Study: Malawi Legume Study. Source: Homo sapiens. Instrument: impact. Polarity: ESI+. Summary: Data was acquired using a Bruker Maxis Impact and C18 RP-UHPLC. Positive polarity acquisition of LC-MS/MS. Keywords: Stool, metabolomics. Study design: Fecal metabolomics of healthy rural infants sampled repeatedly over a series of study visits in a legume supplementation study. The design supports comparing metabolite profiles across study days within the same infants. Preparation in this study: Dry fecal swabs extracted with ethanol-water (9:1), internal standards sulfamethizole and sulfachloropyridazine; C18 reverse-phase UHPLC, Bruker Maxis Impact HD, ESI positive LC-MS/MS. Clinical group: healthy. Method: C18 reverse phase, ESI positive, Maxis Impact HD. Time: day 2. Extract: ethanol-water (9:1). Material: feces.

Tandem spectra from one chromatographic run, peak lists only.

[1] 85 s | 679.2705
MAIN PEAKS, over 20%	337.103 365.134 366.141
OTHER PEAKS, up to 20%	214.044 338.108 367.142 403.989 409.061 532.886 622.030

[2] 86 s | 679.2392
MAIN PEAKS, over 20%	337.104 365.136 366.140
OTHER PEAKS, up to 20%	149.055 257.931 338.105 365.011 367.141 562.620 631.292

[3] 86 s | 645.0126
MAIN PEAKS, over 20%	149.062 337.111 442.861 456.495 548.037 552.998 625.136 631.158 645.017
OTHER PEAKS, up to 20%	135.003

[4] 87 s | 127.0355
MAIN PEAKS, over 20%	84.961 127.039
OTHER PEAKS, up to 20%	82.068 97.987 99.043 102.969 109.033 110.060 115.052 120.986

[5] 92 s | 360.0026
MAIN PEAKS, over 20%	163.076
OTHER PEAKS, up to 20%	77.040 105.030 149.058 164.081 173.087 235.052 282.043 291.976 336.855

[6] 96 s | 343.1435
MAIN PEAKS, over 20%	105.033 163.076
OTHER PEAKS, up to 20%	77.032 97.060 149.060 163.019 164.077 260.973 262.095 282.950

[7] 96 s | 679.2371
MAIN PEAKS, over 20%	337.101 365.136
OTHER PEAKS, up to 20%	172.195 338.118 366.136 366.840 367.140 443.232 474.131 622.023

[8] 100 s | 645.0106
MAIN PEAKS, over 20%	149.060 210.959 337.101 645.012
OTHER PEAKS, up to 20%	199.014 297.981 315.093 331.181 369.883 495.409

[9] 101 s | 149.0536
MAIN PEAKS, over 20%	105.033
OTHER PEAKS, up to 20%	77.040 95.048 96.054 104.008 104.848 106.042 117.940 123.083 126.014

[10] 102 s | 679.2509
MAIN PEAKS, over 20%	337.104 365.137 366.137
OTHER PEAKS, up to 20%	93.893 322.322 337.045 337.056 338.109 367.136 584.166

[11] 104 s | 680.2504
MAIN PEAKS, over 20%	337.105 365.134 366.140
OTHER PEAKS, up to 20%	338.115 485.075 537.713 541.072 553.015 622.022 622.069

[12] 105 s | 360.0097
MAIN PEAKS, over 20%	163.075
OTHER PEAKS, up to 20%	105.033 119.015 149.057 150.059 182.015 229.921 249.065 269.009 309.139

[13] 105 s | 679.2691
MAIN PEAKS, over 20%	337.105 365.135
OTHER PEAKS, up to 20%	138.053 149.064 337.060 338.108 339.108 366.138 367.141 647.728

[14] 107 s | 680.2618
MAIN PEAKS, over 20%	337.106 365.135
OTHER PEAKS, up to 20%	229.082 338.107 366.140 367.144 446.294 497.123 622.015 622.049

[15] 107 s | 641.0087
MAIN PEAKS, over 20%	142.982 164.916 191.003 275.011 326.061 334.998 365.147 422.975 486.152 602.036

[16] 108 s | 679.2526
MAIN PEAKS, over 20%	337.106 365.134 366.137
OTHER PEAKS, up to 20%	190.030 305.232 338.107 367.148 434.208 446.275 622.020

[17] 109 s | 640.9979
MAIN PEAKS, over 20%	149.055 204.056 210.921 212.909 391.095 439.027 472.726 487.560 602.027 621.989

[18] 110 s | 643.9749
MAIN PEAKS, over 20%	138.055 149.062 285.068 315.346 317.901 333.121 404.162 582.018 602.024 640.996

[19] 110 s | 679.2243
MAIN PEAKS, over 20%	337.104 365.134 366.140
OTHER PEAKS, up to 20%	153.039 165.099 199.026 276.135 337.068 338.109 367.142

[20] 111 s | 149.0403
MAIN PEAKS, over 20%	105.034
OTHER PEAKS, up to 20%	77.042 80.990 119.019 122.019 130.088 132.011

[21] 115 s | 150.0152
MAIN PEAKS, over 20%	105.034
OTHER PEAKS, up to 20%	77.038 103.019 106.036 110.073 121.070 122.068 131.999 137.028 150.011

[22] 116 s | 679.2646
MAIN PEAKS, over 20%	337.104 365.136
OTHER PEAKS, up to 20%	164.946 175.037 186.075 338.109 366.138 367.148 370.744 400.103

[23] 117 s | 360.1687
MAIN PEAKS, over 20%	163.074
OTHER PEAKS, up to 20%	81.072 105.034 164.078 231.099 250.945 257.081 286.703 339.221 339.894

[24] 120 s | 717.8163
MAIN PEAKS, over 20%	126.054 138.053 168.064 204.086 233.128 366.142 367.146
OTHER PEAKS, up to 20%	230.105 261.123 622.031

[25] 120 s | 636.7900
MAIN PEAKS, over 20%	138.054 204.086 337.108
OTHER PEAKS, up to 20%	126.052 144.067 168.065 186.077 205.089 244.137 280.166

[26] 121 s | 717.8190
MAIN PEAKS, over 20%	138.052 168.064 204.086 366.139 589.289 704.366
OTHER PEAKS, up to 20%	163.073 186.076 367.145 410.201

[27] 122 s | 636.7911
MAIN PEAKS, over 20%	126.054 138.055 168.064 186.077 204.085 205.087 337.108
OTHER PEAKS, up to 20%	144.068 149.063 169.136

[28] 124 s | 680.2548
MAIN PEAKS, over 20%	337.103 365.136
OTHER PEAKS, up to 20%	337.061 338.108 339.102 366.144 367.139 473.521 487.235 597.497

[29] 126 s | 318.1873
MAIN PEAKS, over 20%	149.060 150.063
OTHER PEAKS, up to 20%	105.033 106.036 119.977 120.068 131.873 151.071 175.095 318.187

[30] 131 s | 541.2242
MAIN PEAKS, over 20%	156.011 271.032 541.227
OTHER PEAKS, up to 20%	140.022 170.075 272.031 273.035 335.090 363.027 455.114

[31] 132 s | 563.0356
MAIN PEAKS, over 20%	293.013
OTHER PEAKS, up to 20%	129.055 156.010 256.080 295.009 313.020 316.841 345.022 363.012 459.533

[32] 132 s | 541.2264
MAIN PEAKS, over 20%	156.010 271.028 272.029 541.228
OTHER PEAKS, up to 20%	157.010 273.029 399.977 478.490 500.467 500.771

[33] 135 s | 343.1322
MAIN PEAKS, over 20%	105.034 163.073
OTHER PEAKS, up to 20%	93.984 106.040 138.053 164.073 195.034 204.084 249.187 265.093

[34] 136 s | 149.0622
MAIN PEAKS, over 20%	105.035 149.059
OTHER PEAKS, up to 20%	84.003 98.987 108.055 114.001 122.019

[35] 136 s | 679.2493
MAIN PEAKS, over 20%	337.103 365.135 366.139
OTHER PEAKS, up to 20%	173.099 338.108 365.073 454.117 519.130 523.662 556.018

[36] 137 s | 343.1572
MAIN PEAKS, over 20%	163.076
OTHER PEAKS, up to 20%	105.034 149.102 162.982 198.011 214.048 235.138 301.013 325.168 341.127

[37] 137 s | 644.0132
MAIN PEAKS, over 20%	197.010 644.008
OTHER PEAKS, up to 20%	149.063 274.077 315.124 337.097 367.084 384.976 483.970 553.475

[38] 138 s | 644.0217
MAIN PEAKS, over 20%	149.060 197.027 331.109 334.107 340.006 433.377 436.221 470.947 602.016 640.984

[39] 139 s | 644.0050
MAIN PEAKS, over 20%	149.059 602.021 641.004 644.010
OTHER PEAKS, up to 20%	138.056 168.064 258.944 271.039 467.656 566.521

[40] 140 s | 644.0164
MAIN PEAKS, over 20%	138.055 149.063 228.066 314.958 315.121 324.069 337.110 421.445 602.010 641.008

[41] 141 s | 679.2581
MAIN PEAKS, over 20%	337.105 365.135 366.140
OTHER PEAKS, up to 20%	186.076 295.114 337.048 338.112 339.109 367.200 622.030

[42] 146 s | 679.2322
MAIN PEAKS, over 20%	337.106 365.134
OTHER PEAKS, up to 20%	173.004 199.108 213.123 338.109 341.093 366.134 366.446 367.149

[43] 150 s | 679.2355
MAIN PEAKS, over 20%	337.106 365.135 366.139
OTHER PEAKS, up to 20%	86.096 248.944 275.191 338.104 365.015 374.012 484.180

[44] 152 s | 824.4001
MAIN PEAKS, over 20%	138.055 168.064 199.107 204.087 366.141 367.146 512.201 545.299 546.293
OTHER PEAKS, up to 20%	187.080

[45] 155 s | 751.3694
MAIN PEAKS, over 20%	138.054 168.065 204.086 366.138 545.295
OTHER PEAKS, up to 20%	126.056 186.073 367.141 546.292 670.339

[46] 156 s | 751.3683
MAIN PEAKS, over 20%	138.055 168.065 204.086 366.139 545.295
OTHER PEAKS, up to 20%	126.054 139.057 181.096 186.076 367.144

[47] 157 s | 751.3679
MAIN PEAKS, over 20%	138.054 168.064 204.085 366.139 545.295
OTHER PEAKS, up to 20%	126.054 186.075 367.141 546.293 670.843

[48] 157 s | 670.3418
MAIN PEAKS, over 20%	126.057 138.054 186.075 204.086 545.292
OTHER PEAKS, up to 20%	144.062 168.064 199.108 546.295 622.019

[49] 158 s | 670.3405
MAIN PEAKS, over 20%	126.053 204.086
OTHER PEAKS, up to 20%	138.053 168.069 186.076 205.088 366.131 545.297 622.031 623.035

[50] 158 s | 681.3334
MAIN PEAKS, over 20%	337.101 365.135 366.137
OTHER PEAKS, up to 20%	204.093 215.017 338.104 365.074 367.145 622.023 641.023

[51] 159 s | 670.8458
MAIN PEAKS, over 20%	204.084
OTHER PEAKS, up to 20%	126.055 138.052 144.066 186.078 205.087 294.184 366.128 545.299 622.015

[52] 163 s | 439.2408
MAIN PEAKS, over 20%	147.044 197.011 202.027 204.102 221.125 275.172 292.199 293.195 399.073 437.288

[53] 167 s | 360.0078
MAIN PEAKS, over 20%	105.036 163.077 164.078
OTHER PEAKS, up to 20%	149.066 150.023 262.085 284.081 285.050 297.987 311.073

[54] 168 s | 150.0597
MAIN PEAKS, over 20%	105.033 150.063
OTHER PEAKS, up to 20%	87.045 106.035 122.016 127.031 131.003 132.005

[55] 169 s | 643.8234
MAIN PEAKS, over 20%	138.051 204.085 291.019 330.203 334.103 337.099 366.135 581.020 602.017 641.005

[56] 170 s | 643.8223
MAIN PEAKS, over 20%	138.051 149.057 168.070 186.077 330.203 366.136 435.103 556.360 564.094 642.029

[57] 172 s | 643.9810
MAIN PEAKS, over 20%	149.059 289.947 315.125 487.663 497.534 553.243 562.797 602.037 640.683 640.989

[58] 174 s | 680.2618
MAIN PEAKS, over 20%	337.104 365.134
OTHER PEAKS, up to 20%	338.111 365.076 365.184 366.093 366.140 368.137 484.394 587.024

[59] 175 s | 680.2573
MAIN PEAKS, over 20%	337.103 365.134
OTHER PEAKS, up to 20%	225.036 245.122 337.196 338.109 366.136 367.136 479.798 623.027

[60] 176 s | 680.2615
MAIN PEAKS, over 20%	337.104 365.134
OTHER PEAKS, up to 20%	338.110 341.123 365.037 366.082 366.140 499.199 569.144 578.129
